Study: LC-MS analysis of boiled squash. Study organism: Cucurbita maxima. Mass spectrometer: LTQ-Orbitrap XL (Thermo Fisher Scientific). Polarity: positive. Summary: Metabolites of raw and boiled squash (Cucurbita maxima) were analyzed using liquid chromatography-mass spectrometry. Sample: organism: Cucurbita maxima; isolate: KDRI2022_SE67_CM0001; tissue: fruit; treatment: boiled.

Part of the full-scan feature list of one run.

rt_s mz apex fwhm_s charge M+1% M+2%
326 778.642 2.7e5 8 - - -
326 528.755 2.2e5 8 - - -
326 946.565 2.1e5 6 - - -
326 780.640 2.1e5 11 - - -
326 276.871 1.5e5 9 - - -
326 444.794 1.5e5 9 - - -
326 924.537 1.4e5 6 1 81 -
326 126.921 1.4e5 9 - - -
326 360.833 1.3e5 9 - - -
326 883.554 1.3e5 5 - - -
326 841.573 1.3e5 8 1 48 -
326 755.613 1.1e5 8 - - -
326 1140.415 6.3e4 9 - - -
327 837.596 5.1e5 6 1 73 35
327 294.843 4.2e5 9 - - -
327 882.572 4.1e5 6 - - -
327 921.557 3.9e5 6 1 79 -
327 714.650 3.8e5 6 - - -
327 462.766 3.8e5 8 - - -
327 798.611 3.6e5 8 - - -
327 752.635 3.6e5 6 - - -
327 1132.460 3.4e5 6 - - -
327 836.596 3.4e5 6 - - -
327 1130.461 3.3e5 6 - - -
327 966.534 3.2e5 11 - - -
327 694.680 3.2e5 8 - - -
327 630.689 3.0e5 8 - - -
327 1005.519 2.5e5 6 - - -
327 862.603 2.4e5 8 - - -
327 669.673 2.4e5 6 1 46 -
327 1216.422 2.3e5 6 - - -
327 1090.479 2.1e5 6 - - -
327 920.558 2.1e5 6 - - -
327 612.717 1.9e5 8 - - -
327 696.678 1.9e5 8 - - -
327 668.673 1.8e5 6 - - -
327 948.563 1.8e5 9 - - -
327 210.882 1.7e5 11 - - -
327 378.805 1.6e5 8 - - -
327 1134.459 1.4e5 6 - - -
327 819.719 1.3e5 6 - - -
327 485.871 9.8e4 8 - - -
327 903.680 9.2e4 6 - - -
327 737.755 8.6e4 6 - - -
327 821.716 8.1e4 6 - - -
327 317.948 7.5e4 8 - - -
327 775.763 6.8e4 6 - - -
327 548.725 6.8e4 6 - - -
327 859.722 6.1e4 6 - - -
329 231.988 5.2e5 17 - - -
329 315.950 4.6e5 9 - - -
329 651.795 3.6e5 6 - - -
329 567.834 2.9e5 6 - - -
329 399.911 2.7e5 9 - - -
329 483.872 2.5e5 9 - - -
329 735.757 2.0e5 6 - - -
329 653.793 2.0e5 6 - - -
329 420.910 1.9e5 6 - - -
329 311.077 1.7e5 9 - - -
329 439.916 1.6e5 9 - - -
329 691.801 1.3e5 6 - - -
329 569.832 1.1e5 11 - - -
329 410.985 8.9e4 9 - - -
329 765.186 7.2e4 6 - - -
329 905.678 6.3e4 6 - - -
329 693.799 5.9e4 6 - - -
330 271.993 2.7e5 10 - - -
330 145.145 2.7e5 4 - - -
330 374.904 2.2e5 9 - - -
330 418.018 2.0e5 6 - - -
330 355.955 2.0e5 10 - - -
330 380.062 2.0e5 7 - - -
330 501.979 1.4e5 7 - - -
330 234.037 1.0e5 15 - - -
330 188.176 8.7e4 7 - - -
330 168.042 8.5e4 7 - - -
332 172.037 4.6e5 6 - - -
332 389.184 3.6e5 7 - - -
332 225.207 2.7e5 4 - - -
332 767.178 2.2e5 6 - - -
332 124.096 2.1e5 4 - - -
332 851.142 1.3e5 7 - - -
332 130.086 8.3e4 6 - - -
332 198.934 5.7e4 6 - - -
332 188.729 5.5e4 6 - - -
333 342.106 3.1e5 8 - - -
333 511.060 2.5e5 6 - - -
335 435.149 3.1e5 7 - - -
335 160.084 1.5e5 6 - - -
335 151.079 1.1e5 5 - - -
335 338.947 1.1e5 9 - - -
335 465.159 1.0e5 6 - - -
335 518.171 9.8e4 6 - - -
335 1029.291 8.4e4 5 - - -
335 319.161 6.3e4 12 - - -
335 296.134 6.2e4 7 - - -
336 198.124 5.1e5 6 - - -
336 329.003 3.8e5 6 - - -
336 434.926 3.3e5 6 - - -
336 679.065 3.2e5 6 1 22 -
336 679.288 2.4e5 6 - - -
336 118.086 2.3e5 6 - - -
336 286.140 2.0e5 6 - - -
336 175.123 1.9e5 7 - - -
336 174.887 1.8e5 6 - - -
336 169.097 1.7e5 6 - - -
336 159.076 1.4e5 5 - - -
336 642.974 7.5e4 7 - - -
336 373.030 7.2e4 7 - - -
338 517.012 3.9e5 6 - - -
338 522.203 2.9e5 6 1 20 -
338 142.026 2.1e5 7 - - -
338 559.023 1.4e5 6 - - -
338 308.000 1.3e5 15 - - -
338 580.209 1.2e5 9 - - -
338 468.111 1.2e5 6 - - -
338 605.018 1.1e5 7 - - -
338 803.163 9.2e4 4 - - -
338 237.109 9.2e4 7 - - -
338 273.037 9.0e4 7 - - -
338 359.014 7.8e4 6 - - -
338 671.120 6.8e4 6 - - -
338 235.175 6.7e4 15 - - -
338 466.203 6.3e4 7 - - -
338 207.005 6.2e4 9 - - -
338 235.186 5.8e4 21 - - -
339 418.155 3.7e5 6 1 18 -
339 243.026 3.5e5 10 - - -
339 261.037 3.4e5 9 - - -
339 140.011 2.9e5 10 - - -
339 432.171 2.8e5 4 - - -
339 610.284 2.2e5 9 - - -
339 160.060 1.9e5 7 - - -
339 268.103 1.8e5 18 - - -
339 484.143 1.4e5 7 - - -
339 1006.347 1.2e5 6 1 34 -
339 927.259 9.8e4 10 1 35 -
339 934.325 9.4e4 7 1 46 -
339 103.087 9.4e4 6 - - -
339 335.074 8.7e4 9 - - -
339 365.105 8.0e4 9 - - -
339 180.087 6.8e4 9 - - -
341 116.034 5.2e5 4 - - -
341 366.080 5.2e5 7 1 10 -
341 171.017 3.1e5 12 - - -
341 783.217 2.3e5 6 1 27 -
341 685.240 1.9e5 9 1 29 -
341 388.181 1.8e5 9 - - -
341 163.060 1.2e5 10 - - -
341 513.133 9.9e4 7 - - -
342 134.058 4.5e5 4 - - -
342 265.112 3.3e5 9 - - -
342 219.026 2.6e5 12 - - -
342 961.336 2.1e5 9 - - -
342 699.116 1.2e5 9 - - -
342 467.127 9.9e4 9 - - -
343 136.060 5.0e5 6 - - -
343 181.071 3.2e5 9 - - -
343 423.101 2.7e5 9 - - -
343 772.272 2.6e5 7 1 25 -
343 765.206 2.3e5 14 1 27 -
343 164.055 1.8e5 9 - - -
343 326.011 1.6e5 11 - - -
343 328.008 1.5e5 11 - - -
343 651.209 1.1e5 8 - - -
343 453.111 8.7e4 7 - - -
343 782.256 7.5e4 9 - - -
343 555.143 7.1e4 8 - - -
343 186.053 6.0e4 8 - - -
345 247.129 4.7e5 6 - - -
345 216.063 2.4e5 8 - - -
345 844.293 1.7e5 8 1 36 -
345 277.139 1.2e5 11 - - -
345 684.256 1.0e5 6 - - -
345 736.191 9.3e4 12 - - -
345 458.187 6.7e4 6 - - -
345 330.005 5.9e4 12 - - -
347 134.041 4.5e5 8 - - -
347 134.049 4.4e5 11 - - -
347 424.085 4.0e5 6 1 7 -
347 131.053 4.0e5 6 1 16 37
347 134.052 2.9e5 9 - - -
347 134.037 2.7e5 6 - - -
347 134.050 2.5e5 11 - - -
347 134.036 2.4e5 8 - - -
347 962.320 1.8e5 8 1 38 -
347 652.193 1.5e5 6 1 36 -
347 134.034 1.4e5 5 - - -
347 306.058 1.2e5 9 - - -
347 266.098 1.2e5 6 - - -
347 454.096 1.2e5 8 - - -
347 446.150 1.1e5 6 - - -
347 556.127 9.0e4 9 - - -
347 364.064 7.9e4 8 - - -
347 898.244 6.7e4 11 - - -
347 1060.297 6.6e4 8 - - -
348 267.082 3.8e5 6 - - -
348 252.144 1.6e5 6 - - -
348 190.132 8.3e4 6 - - -
348 116.030 7.2e4 11 - - -
348 116.031 6.7e4 12 - - -
350 407.106 4.0e5 8 - - -
350 147.082 3.3e5 9 - - -
350 101.071 2.0e5 8 - - -
350 700.100 1.8e5 12 1 25 -
350 131.047 6.1e4 9 - - -
351 185.032 4.2e5 6 - - -
351 132.065 2.8e5 6 - - -
351 713.131 1.5e5 6 - - -
351 448.132 9.5e4 6 - - -
351 435.101 6.8e4 11 - - -
351 569.159 6.4e4 6 - - -
353 380.095 3.7e5 7 - - -
353 816.298 3.6e5 6 1 29 -
353 404.140 3.1e5 9 - - -
353 393.127 3.0e5 6 - - -
353 120.067 2.8e5 7 - - -
353 410.106 1.5e5 6 - - -
353 291.130 1.2e5 6 - - -
353 221.077 6.4e4 9 - - -
353 248.088 6.1e4 14 - - -
353 430.192 5.7e4 20 - - -
354 594.224 4.3e5 7 1 20 -
354 396.126 3.0e5 6 - - -
354 432.171 2.8e5 14 - - -
354 786.288 2.3e5 7 1 31 -
354 191.066 2.0e5 12 - - -
354 756.277 2.0e5 9 1 31 -
354 273.119 1.6e5 7 - - -
354 285.014 1.5e5 7 - - -
354 309.058 1.2e5 7 - - -
354 390.160 1.2e5 7 - - -
354 1142.384 1.2e5 7 - - -
354 147.087 7.1e4 12 - - -
356 270.118 3.7e5 8 - - -
356 603.153 2.5e5 9 - - -
356 253.092 1.6e5 9 - - -
356 177.123 1.6e5 8 - - -
356 150.082 1.3e5 4 - - -
356 175.108 1.2e5 8 - - -
356 150.070 1.1e5 7 - - -
356 1124.373 1.0e5 6 - - -
356 1047.302 9.6e4 6 - - -
356 374.129 9.3e4 7 - - -
356 478.176 7.6e4 9 - - -
356 356.130 7.1e4 6 - - -
356 527.158 5.7e4 8 - - -
357 394.111 4.6e5 6 - - -
357 284.134 3.8e5 6 - - -
357 814.283 3.8e5 6 1 29 -
357 296.097 2.2e5 9 - - -
357 206.102 1.2e5 9 - - -
357 339.115 1.1e5 9 - - -
357 885.249 8.7e4 8 - - -
357 714.116 6.4e4 6 - - -
357 399.090 6.0e4 9 - - -
359 1138.388 1.8e5 8 - - -
359 148.069 1.6e5 6 - - -
359 148.053 1.4e5 8 - - -
359 449.117 9.6e4 6 - - -
359 132.102 9.5e4 9 - - -
359 148.047 9.2e4 8 - - -
359 380.107 8.7e4 14 - - -
359 105.068 7.8e4 6 - - -
359 148.048 7.8e4 9 - - -
360 223.092 4.5e5 11 - - -
360 312.129 3.9e5 12 1 10 -
360 441.100 3.6e5 12 1 17 -
360 221.113 2.7e5 12 - - -
360 143.082 1.6e5 6 - - -
360 351.187 8.4e4 8 - - -
360 388.093 7.5e4 11 - - -
360 131.034 6.9e4 9 - - -
360 326.011 6.7e4 11 - - -
362 685.240 3.7e5 8 1 21 -
362 116.071 1.9e5 8 - - -
362 148.069 1.4e5 9 - - -
362 540.947 1.1e5 33 - - -
362 148.081 1.1e5 12 - - -
362 148.050 9.1e4 9 - - -
362 213.097 7.8e4 10 - - -
362 608.089 7.8e4 12 - - -
362 135.085 7.2e4 11 - - -
362 276.155 6.5e4 7 - - -
364 176.103 5.0e5 8 - - -
364 179.055 1.5e5 11 - - -
364 361.134 1.4e5 12 - - -
364 302.063 9.4e4 11 - - -
364 976.336 9.4e4 11 1 53 -
364 523.187 9.1e4 11 - - -
364 345.139 8.2e4 8 - - -
364 284.053 7.8e4 10 - - -
365 179.128 4.8e5 18 2 20 -
365 165.076 4.2e5 8 - - -
365 147.065 2.1e5 8 - - -
365 159.076 1.3e5 8 - - -
365 240.108 1.2e5 13 - - -
365 867.238 1.1e5 22 - - -
365 173.092 1.1e5 6 - - -
365 168.049 8.9e4 8 - - -
365 327.121 7.7e4 11 - - -
365 238.092 5.6e4 11 - - -
367 262.103 4.1e5 13 - - -
367 162.112 2.9e5 6 - - -
367 239.069 2.6e5 10 - - -
367 187.060 1.8e5 10 - - -
367 385.134 9.5e4 10 - - -
367 129.055 8.9e4 11 - - -
367 127.037 8.0e4 10 - - -
367 164.092 7.4e4 13 - - -
367 133.050 6.9e4 20 - - -
367 169.050 6.9e4 14 - - -
367 355.123 6.9e4 17 - - -
367 358.161 6.9e4 8 - - -
367 434.187 6.7e4 8 - - -
367 360.159 6.1e4 8 - - -
367 163.057 6.0e4 10 - - -
368 472.166 3.3e5 10 1 17 -
368 417.160 2.4e5 10 1 13 -
368 423.090 2.0e5 11 - - -
368 255.107 1.6e5 8 - - -
368 205.071 1.4e5 14 - - -
368 160.060 1.0e5 11 - - -
368 634.219 7.0e4 8 - - -
368 547.187 6.5e4 8 - - -
368 141.055 5.5e4 8 - - -
370 325.103 5.1e5 11 1 16 -
370 282.118 3.2e5 13 1 10 -
370 325.132 2.2e5 13 1 15 -
370 458.150 1.8e5 11 - - -
370 219.170 1.6e5 8 - - -
370 325.140 1.5e5 6 - - -
370 187.037 1.5e5 10 - - -
370 152.584 1.4e5 6 - - -
370 325.136 1.4e5 6 - - -
370 289.084 1.2e5 9 - - -
370 325.087 1.2e5 11 - - -
370 168.066 1.1e5 17 - - -
370 990.351 8.8e4 6 - - -
370 325.157 7.5e4 9 - - -
370 181.050 6.3e4 11 - - -
370 620.203 5.6e4 6 - - -
370 264.108 5.6e4 16 - - -
370 196.064 5.5e4 6 - - -
372 525.121 4.5e5 9 1 20 7
372 247.081 3.5e5 9 - - -
372 666.245 2.9e5 9 1 29 -
372 241.071 2.6e5 11 - - -
372 193.050 2.6e5 9 - - -
372 203.053 2.6e5 17 - - -
372 226.128 2.4e5 16 - - -
372 370.171 2.3e5 11 1 14 -
372 229.071 1.8e5 9 - - -
372 217.071 1.7e5 11 - - -
372 279.119 1.7e5 11 - - -
372 326.122 1.5e5 12 - - -
372 199.060 1.4e5 11 - - -
372 540.612 1.4e5 28 - - -
372 211.060 1.3e5 9 - - -
372 687.174 1.3e5 9 1 34 -
372 828.298 1.1e5 8 - - -
372 235.060 1.0e5 11 - - -
372 115.039 9.9e4 33 - - -
372 225.076 6.5e4 8 - - -
372 1170.415 6.2e4 11 - - -
373 325.101 5.1e5 8 1 16 -
373 109.028 3.3e5 14 - - -
373 811.272 3.1e5 16 1 31 12
373 325.126 2.9e5 11 1 30 -
373 325.095 1.5e5 14 - - -
373 451.144 1.1e5 13 - - -
373 306.118 9.0e4 8 - - -
373 176.078 8.1e4 9 - - -
373 325.145 6.4e4 9 - - -
375 325.119 5.2e5 17 1 17 -
375 112.051 3.6e5 6 - - -
375 973.325 1.3e5 14 1 40 -
375 235.092 1.2e5 16 - - -
375 1008.362 1.1e5 14 - - -
375 325.140 8.8e4 6 - - -
375 185.044 6.4e4 12 - - -
375 1153.388 6.2e4 14 1 53 -
376 829.282 4.8e5 11 1 38 12
376 143.082 3.4e5 8 - - -
376 991.336 3.4e5 8 1 39 -
376 278.135 3.3e5 8 - - -
376 846.309 2.7e5 20 - - -
376 1188.426 1.9e5 11 1 54 -
376 1047.302 1.3e5 11 1 35 -
376 143.034 1.2e5 26 - - -
376 1171.399 9.7e4 12 1 56 -
376 323.145 8.1e4 8 - - -
376 289.086 7.0e4 16 - - -
376 176.092 6.2e4 14 - - -
376 175.060 6.1e4 22 - - -
376 1333.452 5.5e4 8 - - -
378 847.293 2.9e5 11 1 32 -
378 1350.479 2.0e5 8 1 59 -
378 256.103 1.4e5 9 - - -
378 113.023 1.2e5 19 - - -
